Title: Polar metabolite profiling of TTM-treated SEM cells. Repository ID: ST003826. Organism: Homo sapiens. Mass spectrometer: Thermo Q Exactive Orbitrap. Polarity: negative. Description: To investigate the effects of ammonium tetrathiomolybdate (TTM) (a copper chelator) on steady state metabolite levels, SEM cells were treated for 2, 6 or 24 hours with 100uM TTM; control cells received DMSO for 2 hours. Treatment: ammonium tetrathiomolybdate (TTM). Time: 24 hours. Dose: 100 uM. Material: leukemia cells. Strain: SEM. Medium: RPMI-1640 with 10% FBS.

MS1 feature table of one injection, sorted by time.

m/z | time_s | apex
93.034 | 457 | 4.1e5
322.979 | 457 | 3.9e5
124.040 | 457 | 3.4e5
217.035 | 458 | 3.1e6
272.088 | 458 | 2.1e6
172.025 | 458 | 1.7e6
206.030 | 458 | 1.4e6
151.996 | 458 | 8.5e5
294.082 | 458 | 8.4e5
276.052 | 458 | 7.6e5
118.014 | 458 | 5.0e5
174.040 | 458 | 4.7e5
376.069 | 458 | 4.6e5
200.104 | 458 | 4.5e5
221.066 | 458 | 4.4e5
232.045 | 458 | 4.2e5
374.986 | 458 | 4.2e5
298.056 | 458 | 4.1e5
294.009 | 458 | 4.1e5
492.079 | 458 | 4.1e5
136.040 | 458 | 3.9e5
310.085 | 458 | 3.4e5
416.064 | 458 | 3.3e5
260.057 | 459 | 9.6e5
192.039 | 459 | 9.0e5
403.088 | 459 | 5.9e5
399.089 | 459 | 5.9e5
130.019 | 459 | 4.6e5
392.100 | 459 | 4.5e5
155.018 | 459 | 3.3e5
167.993 | 459 | 3.3e5
401.072 | 459 | 2.9e5
293.068 | 460 | 1.7e6
86.025 | 460 | 1.0e6
100.040 | 460 | 9.5e5
331.047 | 460 | 7.9e5
408.095 | 460 | 7.9e5
423.094 | 460 | 7.3e5
264.043 | 460 | 4.1e5
435.078 | 460 | 3.8e5
309.082 | 462 | 2.6e6
234.061 | 462 | 2.5e6
301.056 | 462 | 1.7e6
359.061 | 462 | 1.6e6
322.058 | 462 | 9.3e5
304.072 | 462 | 9.3e5
405.084 | 462 | 7.9e5
419.082 | 462 | 7.4e5
216.023 | 462 | 7.3e5
243.050 | 462 | 6.9e5
485.125 | 462 | 6.9e5
141.019 | 462 | 6.5e5
216.051 | 462 | 5.9e5
159.010 | 462 | 5.9e5
393.067 | 462 | 5.8e5
435.094 | 462 | 5.8e5
279.071 | 462 | 5.4e5
463.089 | 462 | 5.0e5
352.068 | 462 | 4.9e5
438.105 | 462 | 4.6e5
493.099 | 462 | 4.5e5
322.085 | 462 | 4.0e5
315.035 | 462 | 3.9e5
228.051 | 462 | 3.8e5
360.037 | 462 | 3.3e5
112.040 | 462 | 3.1e5
407.099 | 462 | 3.0e5
334.058 | 463 | 3.1e6
323.078 | 463 | 1.2e6
359.042 | 463 | 9.4e5
173.045 | 463 | 7.3e5
227.067 | 463 | 6.3e5
390.084 | 463 | 5.2e5
348.074 | 463 | 5.1e5
199.072 | 463 | 5.0e5
290.068 | 463 | 4.1e5
233.066 | 463 | 3.8e5
377.089 | 463 | 3.6e5
345.082 | 463 | 3.4e5
426.937 | 464 | 3.2e6
407.063 | 464 | 3.2e6
321.063 | 464 | 1.7e6
449.074 | 464 | 1.5e6
333.062 | 464 | 1.4e6
191.056 | 464 | 1.2e6
394.991 | 464 | 1.0e6
304.035 | 464 | 9.9e5
390.104 | 464 | 9.4e5
350.053 | 464 | 8.6e5
345.063 | 464 | 7.3e5
406.079 | 464 | 6.9e5
419.063 | 464 | 5.0e5
378.084 | 464 | 4.9e5
380.091 | 464 | 4.2e5
73.029 | 464 | 2.5e5
335.077 | 465 | 3.2e6
321.082 | 465 | 2.1e6
295.066 | 465 | 1.9e6
360.989 | 465 | 1.4e6
351.073 | 465 | 1.3e6
